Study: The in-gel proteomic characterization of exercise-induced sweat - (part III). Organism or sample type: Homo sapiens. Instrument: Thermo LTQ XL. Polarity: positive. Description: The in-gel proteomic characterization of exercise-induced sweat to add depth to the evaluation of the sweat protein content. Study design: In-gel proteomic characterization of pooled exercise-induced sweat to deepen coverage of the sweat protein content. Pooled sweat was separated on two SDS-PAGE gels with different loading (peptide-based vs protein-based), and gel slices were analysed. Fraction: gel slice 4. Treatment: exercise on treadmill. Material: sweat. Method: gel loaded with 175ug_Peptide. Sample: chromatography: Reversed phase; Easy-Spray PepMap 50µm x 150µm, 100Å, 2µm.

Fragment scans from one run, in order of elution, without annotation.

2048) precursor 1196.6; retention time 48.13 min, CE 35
452.1 [56]  469.3 [29]  597.4 [40]
675.5 [27]  676.3 [27]  693.4 [82]
710.4 [1000]  825.4 [46]  839.1 [35]
980.7 [36]  1052.7 [48]  1131.3 [45]
1139.7 [29]  1148.6 [62]  1152.3 [33]
1160.8 [40]  1161.5 [88]  1162.4 [28]
1166.6 [45]  1177.8 [150]  1178.6 [556]
1179.6 [568]

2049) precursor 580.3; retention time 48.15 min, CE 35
237.2 [191]  336.2 [77]  348.3 [88]
352.2 [93]  451.3 [153]  463.2 [231]
481.2 [441]  486.0 [57]  486.9 [74]
493.5 [63]  509.2 [56]  520.4 [52]
534.2 [232]  535.3 [101]  536.2 [67]
543.9 [150]  545.2 [57]  552.3 [725]
559.7 [48]  561.3 [124]  562.2 [1000]
563.5 [62]

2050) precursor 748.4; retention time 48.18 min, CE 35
237.1 [80]  463.2 [98]  481.2 [129]
534.3 [191]  552.3 [112]  562.2 [65]
580.3 [968]  603.4 [343]  605.8 [70]
612.5 [59]  631.3 [602]  633.6 [258]
634.5 [67]  649.3 [410]  688.7 [93]
702.1 [293]  703.1 [97]  712.1 [173]
720.4 [535]  728.1 [99]  729.4 [209]
730.2 [1000]

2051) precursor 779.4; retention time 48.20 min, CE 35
437.2 [91]  480.3 [203]  534.3 [86]
551.3 [310]  609.4 [93]  642.7 [107]
647.3 [91]  664.5 [459]  665.7 [165]
666.4 [342]  684.7 [150]  733.1 [118]
734.5 [175]  735.7 [94]  742.4 [132]
743.3 [206]  744.3 [152]  751.4 [252]
758.9 [117]  760.8 [1000]  761.6 [837]
762.4 [818]

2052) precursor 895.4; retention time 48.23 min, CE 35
552.4 [171]  651.4 [81]  681.3 [206]
750.4 [262]  758.6 [126]  778.3 [395]
780.4 [102]  781.2 [139]  796.4 [659]
798.5 [101]  835.7 [94]  840.8 [86]
848.9 [127]  849.7 [179]  850.6 [163]
856.9 [78]  858.9 [218]  864.0 [89]
867.4 [649]  874.8 [96]  876.5 [595]
877.5 [1000]

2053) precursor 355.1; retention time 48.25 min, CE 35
159.0 [33]  169.2 [28]  227.2 [40]
261.1 [34]  267.0 [1000]  281.1 [30]
283.0 [35]  284.4 [29]  285.0 [99]
290.9 [34]  308.9 [43]  310.1 [60]
311.1 [106]  313.3 [67]  314.0 [43]
318.9 [51]  326.9 [93]  334.9 [54]
336.9 [798]  338.0 [84]  339.2 [41]
354.8 [67]

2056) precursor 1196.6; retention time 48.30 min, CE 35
469.3 [39]  692.4 [21]  693.4 [27]
710.4 [1000]  720.4 [24]  795.2 [24]
825.5 [37]  840.2 [25]  857.5 [21]
879.4 [20]  1082.0 [29]  1121.6 [58]
1131.7 [53]  1139.9 [23]  1160.0 [21]
1160.9 [40]  1161.7 [54]  1162.5 [40]
1166.9 [87]  1178.0 [121]  1178.7 [414]
1179.7 [461]

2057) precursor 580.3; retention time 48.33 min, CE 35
237.2 [230]  336.2 [114]  352.1 [76]
355.1 [121]  435.2 [59]  451.1 [180]
463.2 [299]  466.0 [98]  480.7 [62]
481.3 [472]  485.9 [65]  487.0 [74]
493.2 [61]  534.1 [273]  535.3 [156]
536.4 [75]  539.0 [76]  544.0 [208]
552.3 [1000]  561.7 [506]  562.4 [882]
563.4 [120]

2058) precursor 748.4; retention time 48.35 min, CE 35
405.3 [91]  463.2 [64]  481.4 [125]
534.3 [203]  552.2 [101]  562.3 [126]
580.3 [1000]  603.3 [374]  612.0 [82]
613.3 [69]  630.8 [94]  631.5 [524]
633.8 [153]  649.3 [381]  702.3 [396]
703.5 [74]  704.9 [65]  711.8 [152]
720.3 [553]  727.8 [69]  729.8 [481]
730.5 [567]

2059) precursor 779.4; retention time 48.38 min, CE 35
437.3 [84]  480.1 [167]  514.3 [115]
534.3 [84]  551.2 [277]  601.4 [80]
647.3 [101]  649.2 [89]  664.5 [423]
665.8 [141]  666.6 [213]  732.7 [92]
734.4 [84]  735.1 [95]  743.1 [209]
744.3 [178]  751.1 [111]  751.7 [162]
758.8 [122]  760.3 [81]  761.2 [1000]
762.3 [523]

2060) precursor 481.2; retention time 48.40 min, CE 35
164.1 [99]  209.2 [282]  237.1 [822]
344.2 [137]  348.1 [209]  366.3 [180]
368.3 [115]  387.0 [163]  409.2 [75]
435.0 [119]  437.1 [284]  438.3 [69]
439.3 [70]  440.1 [95]  445.0 [219]
452.6 [171]  453.4 [97]  460.9 [89]
462.0 [90]  462.7 [1000]  463.3 [774]
464.3 [94]

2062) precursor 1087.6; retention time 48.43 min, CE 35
360.1 [21]  368.3 [42]  453.3 [44]
481.2 [115]  489.3 [30]  560.4 [26]
564.4 [41]  582.4 [29]  596.6 [24]
599.4 [26]  710.4 [64]  727.4 [125]
728.5 [1000]  823.5 [28]  840.4 [163]
843.6 [51]  923.5 [31]  941.7 [66]
959.5 [21]  1068.9 [53]  1069.6 [94]
1070.6 [39]

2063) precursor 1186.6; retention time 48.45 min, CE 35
481.4 [120]  580.2 [54]  681.6 [45]
710.5 [70]  728.4 [1000]  824.1 [45]
843.5 [111]  939.6 [207]  1004.7 [57]
1022.6 [54]  1072.6 [53]  1085.4 [65]
1087.6 [122]  1142.6 [82]  1143.9 [55]
1145.5 [67]  1149.7 [83]  1163.9 [47]
1164.8 [85]  1168.2 [254]  1169.0 [232]
1169.7 [63]

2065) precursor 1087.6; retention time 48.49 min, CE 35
368.3 [45]  436.2 [26]  453.2 [36]
464.2 [24]  481.2 [111]  489.2 [22]
560.5 [31]  564.4 [23]  582.4 [44]
599.3 [28]  710.6 [27]  711.6 [25]
727.4 [123]  728.5 [1000]  840.3 [171]
843.3 [52]  923.5 [26]  941.4 [56]
959.5 [36]  1068.9 [50]  1069.6 [133]
1070.7 [33]

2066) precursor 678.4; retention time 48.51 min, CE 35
354.7 [96]  355.4 [158]  454.4 [167]
541.8 [74]  551.5 [103]  561.2 [227]
563.8 [227]  579.2 [1000]  584.0 [106]
585.1 [69]  618.4 [95]  631.9 [124]
636.5 [69]  640.1 [74]  641.8 [229]
642.9 [77]  649.6 [116]  650.3 [162]
657.9 [155]  659.3 [184]  660.0 [923]
661.1 [155]

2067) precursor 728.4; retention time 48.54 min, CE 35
368.3 [302]  471.8 [106]  481.3 [401]
494.2 [106]  564.4 [118]  582.1 [153]
600.3 [85]  614.0 [183]  633.8 [176]
643.2 [86]  669.0 [232]  681.9 [241]
684.0 [174]  684.9 [93]  691.9 [375]
692.8 [139]  695.6 [86]  700.5 [106]
707.9 [136]  709.7 [1000]  710.4 [745]
711.2 [317]

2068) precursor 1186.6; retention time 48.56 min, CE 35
582.2 [88]  728.5 [1000]  826.4 [61]
843.5 [139]  939.7 [117]  987.8 [75]
1049.9 [64]  1071.7 [71]  1087.8 [75]
1105.1 [102]  1132.2 [66]  1133.4 [69]
1142.7 [126]  1143.6 [95]  1145.4 [62]
1150.2 [86]  1156.6 [122]  1158.6 [67]
1165.4 [62]  1167.9 [353]  1168.8 [196]
1169.7 [90]

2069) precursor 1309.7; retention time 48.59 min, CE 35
564.9 [95]  710.4 [938]  807.4 [72]
825.5 [193]  922.6 [179]  970.2 [75]
1139.7 [172]  1161.7 [86]  1196.8 [70]
1202.4 [76]  1214.5 [69]  1229.1 [98]
1245.0 [88]  1255.5 [74]  1267.7 [90]
1272.4 [192]  1273.8 [258]  1274.8 [120]
1288.5 [69]  1291.0 [292]  1291.9 [1000]
1292.9 [495]

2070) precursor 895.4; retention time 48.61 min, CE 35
552.4 [247]  681.5 [189]  727.2 [155]
729.6 [161]  750.3 [371]  759.3 [152]
778.4 [585]  780.6 [470]  796.3 [729]
837.1 [197]  848.7 [238]  849.7 [181]
856.8 [160]  858.9 [234]  863.8 [208]
867.5 [680]  872.8 [300]  873.5 [219]
874.6 [234]  876.6 [654]  877.4 [1000]
878.5 [298]

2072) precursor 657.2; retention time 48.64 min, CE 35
204.1 [447]  274.1 [240]  292.1 [143]
365.6 [185]  366.2 [1000]  436.3 [36]
521.0 [42]  542.0 [34]  542.9 [112]
562.3 [35]  563.1 [71]  585.0 [47]
596.9 [53]  597.9 [84]  610.8 [89]
613.0 [76]  618.9 [77]  620.7 [174]
637.0 [52]  638.0 [68]  639.0 [882]
640.2 [52]

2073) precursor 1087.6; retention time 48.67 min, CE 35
360.1 [42]  368.2 [115]  453.2 [57]
464.2 [32]  481.2 [174]  710.3 [74]
711.5 [31]  727.9 [422]  728.6 [1000]
840.4 [169]  843.5 [65]  923.5 [44]
941.5 [70]  959.4 [54]  972.8 [43]
1029.8 [33]  1040.7 [50]  1050.9 [35]
1051.7 [37]  1068.8 [106]  1069.5 [174]
1070.1 [31]

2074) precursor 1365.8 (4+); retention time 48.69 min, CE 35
1161.3 [83]  1165.4 [81]  1201.9 [131]
1216.0 [46]  1250.8 [78]  1252.6 [110]
1256.4 [212]  1266.3 [76]  1292.9 [1000]
1293.7 [73]  1325.2 [105]  1335.8 [44]
1347.3 [112]  1348.8 [47]  1480.5 [70]
1499.3 [86]  1548.0 [300]  1553.4 [304]
1578.8 [51]  1601.9 [702]  1602.7 [61]
1699.1 [64]

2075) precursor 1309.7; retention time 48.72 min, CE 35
581.8 [74]  710.5 [1000]  807.8 [77]
808.6 [89]  971.3 [95]  1139.6 [103]
1165.0 [79]  1209.3 [137]  1249.2 [86]
1251.2 [106]  1262.9 [113]  1265.0 [68]
1265.8 [85]  1268.2 [105]  1272.3 [80]
1273.2 [135]  1274.3 [126]  1279.7 [180]
1281.1 [97]  1290.7 [228]  1291.7 [535]
1292.8 [517]

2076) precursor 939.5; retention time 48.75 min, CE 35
618.3 [27]  710.5 [1000]  811.2 [27]
825.4 [34]  876.8 [30]  878.8 [45]
879.8 [30]  887.7 [28]  893.0 [41]
894.7 [57]  897.7 [28]  902.3 [292]
903.0 [120]  903.9 [27]  915.1 [58]
917.9 [58]  918.8 [49]  919.6 [43]
920.8 [164]  921.5 [165]  922.6 [311]
930.1 [31]

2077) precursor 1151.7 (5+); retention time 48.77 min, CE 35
625.2 [126]  938.5 [115]  981.2 [204]
1014.9 [114]  1037.3 [149]  1066.6 [104]
1074.5 [156]  1105.6 [157]  1114.1 [156]
1115.0 [113]  1115.9 [104]  1120.0 [139]
1121.3 [120]  1128.9 [106]  1131.3 [130]
1133.2 [1000]  1134.0 [323]  1134.6 [146]
1238.1 [132]  1261.4 [104]  1274.4 [474]
1365.7 [542]

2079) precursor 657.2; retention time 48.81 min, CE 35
204.0 [416]  274.1 [226]  292.0 [216]
365.6 [119]  366.2 [1000]  521.0 [42]
543.0 [134]  563.1 [103]  584.9 [37]
594.2 [42]  597.9 [34]  610.6 [61]
611.3 [39]  612.4 [62]  613.3 [63]
620.6 [68]  621.2 [106]  636.4 [45]
637.2 [63]  638.3 [166]  639.0 [551]
640.0 [131]

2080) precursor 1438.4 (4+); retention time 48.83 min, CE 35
1201.8 [35]  1250.2 [54]  1250.9 [61]
1252.2 [47]  1256.6 [169]  1293.0 [1000]
1294.5 [83]  1329.0 [80]  1329.6 [40]
1365.7 [769]  1367.2 [72]  1372.4 [48]
1420.5 [39]  1499.1 [59]  1547.8 [262]
1553.4 [187]  1601.9 [557]  1602.6 [124]
1603.8 [38]  1675.2 [40]  1698.8 [64]
1723.7 [118]

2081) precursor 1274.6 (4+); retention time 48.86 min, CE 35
1070.0 [47]  1074.1 [29]  1110.6 [40]
1124.8 [67]  1156.1 [32]  1161.2 [126]
1165.2 [265]  1197.1 [32]  1201.8 [1000]
1202.5 [77]  1203.6 [59]  1237.5 [39]
1238.2 [33]  1244.2 [33]  1250.4 [182]
1253.4 [59]  1318.1 [37]  1377.5 [68]
1426.2 [337]  1431.5 [200]  1474.2 [41]
1480.2 [487]

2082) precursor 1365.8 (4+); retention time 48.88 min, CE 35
1128.6 [37]  1161.2 [67]  1161.9 [43]
1201.9 [152]  1250.6 [173]  1252.4 [84]
1256.6 [187]  1293.1 [1000]  1295.0 [48]
1329.3 [42]  1347.6 [44]  1426.2 [68]
1499.4 [142]  1547.5 [44]  1548.2 [281]
1553.2 [173]  1554.0 [60]  1601.4 [94]
1602.1 [960]  1603.3 [78]  1723.8 [56]
1802.2 [39]

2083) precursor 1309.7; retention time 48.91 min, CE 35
494.0 [72]  649.7 [73]  692.4 [76]
709.9 [80]  710.5 [1000]  720.5 [55]
729.7 [55]  905.4 [62]  946.4 [55]
1052.6 [94]  1117.5 [112]  1121.7 [141]
1139.6 [107]  1201.6 [94]  1223.8 [58]
1241.2 [52]  1265.1 [65]  1269.1 [73]
1274.7 [78]  1291.0 [224]  1291.9 [494]
1292.8 [390]

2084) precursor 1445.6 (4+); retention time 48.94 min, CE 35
1155.9 [177]  1208.6 [290]  1259.2 [434]
1298.7 [373]  1299.9 [604]  1304.2 [178]
1306.1 [190]  1335.9 [252]  1367.3 [455]
1372.2 [1000]  1409.4 [180]  1414.1 [309]
1416.1 [184]  1427.7 [201]  1548.7 [480]
1603.1 [180]  1609.9 [785]  1611.1 [500]
1678.7 [225]  1707.3 [216]  1802.3 [525]
1822.2 [264]

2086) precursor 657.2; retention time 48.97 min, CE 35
204.0 [343]  274.0 [204]  292.1 [158]
365.5 [71]  366.2 [1000]  521.2 [94]
543.0 [97]  563.1 [82]  563.8 [26]
568.8 [31]  577.0 [45]  592.7 [29]
598.2 [54]  611.0 [70]  613.0 [126]
614.1 [25]  620.9 [163]  629.0 [26]
636.7 [97]  637.9 [66]  639.1 [623]
647.4 [29]

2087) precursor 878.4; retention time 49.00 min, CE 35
551.3 [91]  579.3 [81]  650.5 [93]
664.4 [80]  733.6 [90]  741.8 [117]
743.0 [126]  761.4 [247]  763.7 [188]
764.7 [166]  765.5 [345]  818.7 [102]
832.7 [105]  833.5 [110]  842.0 [293]
843.2 [168]  849.8 [140]  850.6 [354]
858.7 [100]  859.8 [659]  860.6 [876]
861.6 [1000]

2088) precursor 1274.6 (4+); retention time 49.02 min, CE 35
1110.5 [41]  1124.8 [102]  1161.4 [76]
1165.2 [296]  1200.7 [34]  1201.8 [1000]
1213.4 [37]  1238.4 [43]  1250.5 [164]
1256.1 [89]  1256.7 [62]  1377.4 [90]
1421.2 [36]  1426.2 [198]  1431.5 [38]
1432.1 [50]  1448.7 [34]  1480.2 [628]
1481.2 [34]  1519.6 [36]  1758.4 [33]
1802.3 [33]

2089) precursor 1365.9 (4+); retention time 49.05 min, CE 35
751.1 [58]  1161.3 [90]  1201.8 [121]
1252.6 [139]  1256.4 [82]  1283.4 [99]
1293.0 [462]  1295.3 [57]  1321.0 [84]
1329.7 [53]  1342.0 [54]  1345.7 [68]
1347.7 [53]  1395.1 [54]  1480.1 [154]
1548.1 [415]  1549.3 [52]  1553.1 [144]
1601.9 [1000]  1675.2 [67]  1723.5 [66]
1767.2 [68]

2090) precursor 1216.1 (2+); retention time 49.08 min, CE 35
509.2 [410]  608.3 [333]  710.3 [188]
939.0 [142]  1033.9 [191]  1094.8 [177]
1101.6 [162]  1114.9 [446]  1122.5 [158]
1133.8 [150]  1134.8 [145]  1175.6 [419]
1187.2 [166]  1196.5 [381]  1197.4 [262]
1198.0 [196]  1198.7 [354]  1202.2 [485]
1509.1 [138]  1824.0 [740]  1825.0 [1000]
1963.0 [155]

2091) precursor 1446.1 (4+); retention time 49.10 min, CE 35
1081.6 [97]  1161.6 [105]  1250.5 [93]
1257.1 [104]  1263.7 [150]  1293.0 [224]
1300.0 [1000]  1300.8 [194]  1360.5 [98]
1365.8 [181]  1368.7 [176]  1372.7 [812]
1373.7 [123]  1377.4 [121]  1413.5 [125]
1548.4 [135]  1601.8 [271]  1611.0 [279]
1679.4 [125]  1684.7 [100]  1742.5 [94]
1802.5 [118]

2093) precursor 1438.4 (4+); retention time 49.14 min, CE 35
1201.6 [53]  1219.8 [52]  1250.8 [82]
1252.6 [44]  1256.5 [211]  1293.1 [1000]
1294.0 [47]  1299.5 [52]  1329.2 [78]
1361.2 [50]  1365.7 [643]  1366.5 [68]
1398.1 [47]  1547.8 [70]  1553.0 [68]
1601.9 [653]  1602.7 [60]  1699.1 [101]
1723.6 [188]  1724.2 [115]  1820.9 [62]
1903.1 [45]

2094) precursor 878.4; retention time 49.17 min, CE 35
551.3 [100]  650.7 [98]  664.3 [91]
741.6 [82]  761.3 [170]  762.3 [89]
763.6 [198]  764.3 [129]  764.9 [93]
765.5 [427]  779.4 [141]  832.5 [173]
833.6 [221]  834.5 [78]  839.9 [76]
841.5 [127]  842.1 [252]  843.3 [246]
850.4 [563]  859.8 [713]  860.5 [989]
861.4 [1000]

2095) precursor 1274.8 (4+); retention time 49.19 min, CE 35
888.2 [40]  908.2 [40]  1042.7 [39]
1070.4 [46]  1161.3 [92]  1165.3 [232]
1201.7 [1000]  1202.5 [127]  1203.3 [47]
1204.1 [49]  1207.2 [52]  1232.2 [38]
1239.4 [40]  1250.4 [81]  1251.1 [69]
1252.6 [51]  1256.4 [152]  1377.7 [64]
1426.3 [125]  1431.8 [156]  1480.4 [303]
1876.0 [45]

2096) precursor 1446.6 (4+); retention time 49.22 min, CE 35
1202.4 [138]  1250.4 [463]  1256.9 [186]
1264.2 [146]  1293.3 [499]  1300.3 [801]
1365.7 [273]  1366.4 [195]  1372.9 [365]
1373.5 [281]  1378.4 [200]  1413.9 [158]
1428.6 [157]  1509.4 [187]  1548.7 [259]
1554.1 [240]  1602.1 [571]  1605.9 [185]
1611.7 [1000]  1708.8 [241]  1724.2 [133]
1802.8 [196]

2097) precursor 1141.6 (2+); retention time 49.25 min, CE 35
710.4 [222]  711.5 [366]  956.4 [86]
1004.9 [89]  1012.9 [85]  1026.7 [190]
1057.9 [102]  1067.3 [86]  1074.3 [178]
1083.1 [125]  1094.7 [189]  1096.7 [151]
1097.9 [124]  1105.3 [86]  1110.3 [102]
1121.0 [103]  1121.9 [200]  1123.0 [1000]
1124.0 [225]  1124.9 [129]  1281.2 [95]
1399.8 [110]

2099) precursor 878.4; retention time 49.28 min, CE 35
551.5 [99]  664.3 [104]  741.8 [95]
747.1 [71]  749.5 [70]  761.4 [95]
762.8 [84]  763.8 [213]  765.4 [429]
779.4 [114]  819.0 [176]  832.0 [112]
833.6 [199]  841.4 [97]  842.3 [174]
843.3 [112]  850.4 [472]  857.6 [100]
858.3 [97]  859.6 [467]  860.5 [1000]
861.5 [666]

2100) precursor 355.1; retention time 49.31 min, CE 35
159.1 [42]  169.1 [39]  241.1 [35]
261.0 [22]  267.1 [1000]  268.1 [27]
284.8 [101]  291.2 [33]  295.2 [34]
308.9 [49]  310.1 [61]  311.0 [99]
312.0 [30]  313.9 [78]  319.1 [48]
327.1 [60]  334.9 [71]  336.3 [155]
337.0 [698]  338.0 [79]  339.0 [53]
354.8 [36]

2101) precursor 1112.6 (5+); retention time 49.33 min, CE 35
959.0 [432]  963.0 [378]  997.4 [398]
998.5 [398]  999.6 [376]  1045.8 [715]
1053.4 [495]  1065.9 [373]  1067.8 [405]
1068.5 [418]  1075.9 [441]  1078.6 [343]
1093.8 [986]  1094.5 [1000]  1099.8 [334]
1171.5 [724]  1220.5 [486]  1224.5 [485]
1253.4 [573]  1281.8 [490]  1437.7 [481]
1497.6 [345]

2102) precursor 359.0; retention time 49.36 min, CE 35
212.2 [40]  233.3 [35]  244.2 [25]
245.1 [33]  269.2 [29]  287.0 [28]
301.2 [26]  312.3 [35]  313.2 [32]
314.8 [124]  316.1 [41]  317.0 [30]
318.0 [84]  323.1 [116]  327.0 [45]
330.4 [35]  331.2 [108]  339.0 [53]
340.3 [229]  341.1 [1000]  342.2 [93]
358.7 [75]

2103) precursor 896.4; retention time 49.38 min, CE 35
552.2 [120]  651.5 [111]  681.3 [117]
682.3 [153]  750.4 [311]  778.4 [310]
779.3 [243]  781.9 [297]  795.6 [130]
796.6 [345]  797.6 [140]  815.8 [138]
836.4 [208]  849.8 [279]  851.8 [156]
859.7 [239]  867.3 [221]  868.3 [326]
875.9 [176]  877.5 [1000]  878.4 [835]
879.2 [113]

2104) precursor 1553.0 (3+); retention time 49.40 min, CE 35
692.7 [244]  1044.9 [245]  1180.8 [223]
1194.6 [247]  1199.8 [315]  1208.8 [505]
1244.2 [237]  1258.5 [1000]  1289.2 [582]
1292.6 [342]  1327.7 [303]  1336.1 [418]
1355.7 [210]  1366.9 [197]  1447.3 [887]
1464.9 [464]  1508.7 [217]  1512.8 [687]
1529.0 [908]  1531.1 [364]  1692.9 [255]
1733.5 [302]

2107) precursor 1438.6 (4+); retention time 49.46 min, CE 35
1201.1 [169]  1202.1 [288]  1250.4 [333]
1256.0 [200]  1256.6 [537]  1292.8 [1000]
1293.6 [125]  1294.3 [115]  1317.2 [251]
1347.6 [140]  1365.8 [544]  1412.2 [134]
1413.5 [222]  1420.0 [258]  1499.1 [151]
1547.7 [432]  1587.8 [153]  1593.5 [300]
1601.9 [901]  1771.9 [171]  1874.6 [118]
1954.0 [128]

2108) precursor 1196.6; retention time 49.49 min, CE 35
675.5 [44]  693.3 [70]  710.0 [70]
710.6 [1000]  747.4 [38]  760.1 [38]
992.7 [37]  1065.1 [35]  1081.9 [40]
1107.9 [42]  1108.8 [43]  1122.0 [36]
1136.9 [36]  1148.7 [52]  1159.8 [41]
1160.6 [68]  1161.4 [73]  1166.9 [58]
1170.2 [42]  1178.1 [136]  1178.7 [537]
1179.6 [498]

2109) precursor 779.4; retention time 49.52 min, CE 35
480.3 [117]  534.4 [60]  551.4 [126]
646.8 [105]  664.4 [267]  665.2 [121]
666.3 [182]  706.9 [71]  720.1 [60]
732.9 [105]  734.3 [135]  735.2 [112]
740.5 [61]  741.2 [57]  742.6 [109]
743.3 [101]  744.4 [95]  751.4 [145]
758.8 [122]  760.2 [145]  761.2 [1000]
762.3 [391]

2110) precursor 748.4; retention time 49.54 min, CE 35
534.3 [206]  552.2 [91]  580.3 [815]
603.3 [229]  630.8 [128]  631.5 [292]
633.8 [401]  649.2 [297]  654.1 [99]
688.9 [172]  702.2 [383]  703.3 [111]
704.2 [177]  710.2 [101]  711.7 [405]
712.7 [93]  720.3 [394]  728.0 [223]
729.2 [200]  729.9 [1000]  730.6 [540]
731.5 [120]

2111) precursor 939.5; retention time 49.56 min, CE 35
639.4 [66]  710.4 [1000]  802.9 [82]
807.5 [62]  825.0 [229]  850.5 [48]
858.9 [51]  875.0 [78]  876.2 [48]
880.1 [74]  885.4 [53]  892.9 [178]
895.5 [62]  902.6 [354]  903.5 [167]
907.0 [48]  918.9 [95]  920.1 [167]
921.0 [459]  921.8 [180]  922.6 [252]
924.7 [70]

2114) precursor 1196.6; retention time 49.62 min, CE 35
710.5 [1000]  825.5 [67]  840.5 [48]
857.4 [49]  922.1 [49]  1052.6 [58]
1081.7 [75]  1110.7 [56]  1121.4 [39]
1126.9 [39]  1133.8 [52]  1149.9 [43]
1151.7 [35]  1160.0 [77]  1161.2 [92]
1162.2 [54]  1166.6 [84]  1172.3 [35]
1175.9 [58]  1177.6 [80]  1178.7 [553]
1179.6 [636]

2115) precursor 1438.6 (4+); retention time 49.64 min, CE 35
897.1 [116]  1182.4 [99]  1201.7 [271]
1250.4 [267]  1256.6 [278]  1292.9 [1000]
1293.8 [134]  1299.9 [94]  1365.7 [336]
1383.9 [92]  1393.9 [150]  1406.1 [108]
1411.0 [141]  1413.2 [115]  1420.3 [96]
1518.4 [93]  1548.0 [173]  1553.3 [225]
1601.8 [794]  1668.6 [152]  1699.0 [134]
1723.8 [174]

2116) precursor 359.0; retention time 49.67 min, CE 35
212.0 [56]  244.3 [35]  245.2 [49]
264.9 [37]  269.0 [33]  301.1 [32]
302.0 [30]  303.1 [30]  313.1 [47]
314.3 [44]  315.1 [84]  317.1 [39]
317.9 [67]  323.0 [84]  327.1 [35]
330.4 [50]  331.1 [30]  339.1 [73]
340.3 [282]  341.0 [1000]  342.1 [95]
359.2 [40]

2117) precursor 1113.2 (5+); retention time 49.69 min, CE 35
837.1 [341]  954.7 [424]  959.0 [391]
977.0 [327]  999.3 [412]  1049.6 [389]
1053.3 [690]  1068.8 [361]  1076.7 [386]
1090.6 [422]  1092.6 [325]  1094.8 [875]
1195.9 [454]  1196.9 [551]  1201.8 [542]
1224.7 [491]  1225.6 [1000]  1253.7 [500]
1335.5 [380]  1343.9 [684]  1437.9 [518]
1559.5 [379]

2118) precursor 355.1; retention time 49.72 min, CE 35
261.0 [32]  267.0 [1000]  271.0 [29]
274.9 [40]  281.1 [36]  284.5 [67]
285.2 [96]  296.2 [30]  309.1 [32]
310.0 [38]  311.0 [94]  313.2 [32]
313.8 [71]  319.0 [45]  326.3 [44]
327.2 [50]  334.9 [63]  336.4 [230]
337.1 [729]  338.1 [54]  339.0 [31]
354.9 [72]

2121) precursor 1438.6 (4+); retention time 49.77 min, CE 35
1202.1 [191]  1250.8 [234]  1252.9 [51]
1256.6 [321]  1293.1 [1000]  1294.4 [88]
1296.4 [56]  1324.9 [93]  1329.2 [91]
1365.8 [640]  1366.7 [58]  1402.4 [92]
1419.2 [49]  1420.7 [66]  1547.8 [312]
1548.9 [49]  1553.6 [102]  1602.1 [809]
1602.9 [114]  1670.2 [69]  1699.6 [123]
1723.9 [160]

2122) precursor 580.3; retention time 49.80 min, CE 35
237.1 [178]  451.2 [120]  463.2 [269]
465.8 [184]  481.2 [358]  485.9 [94]
487.0 [98]  520.3 [101]  521.0 [149]
534.1 [235]  535.2 [179]  536.2 [154]
538.7 [150]  542.0 [91]  544.0 [204]
544.9 [108]  552.3 [498]  559.9 [124]
561.1 [196]  561.7 [744]  562.3 [1000]
563.4 [138]
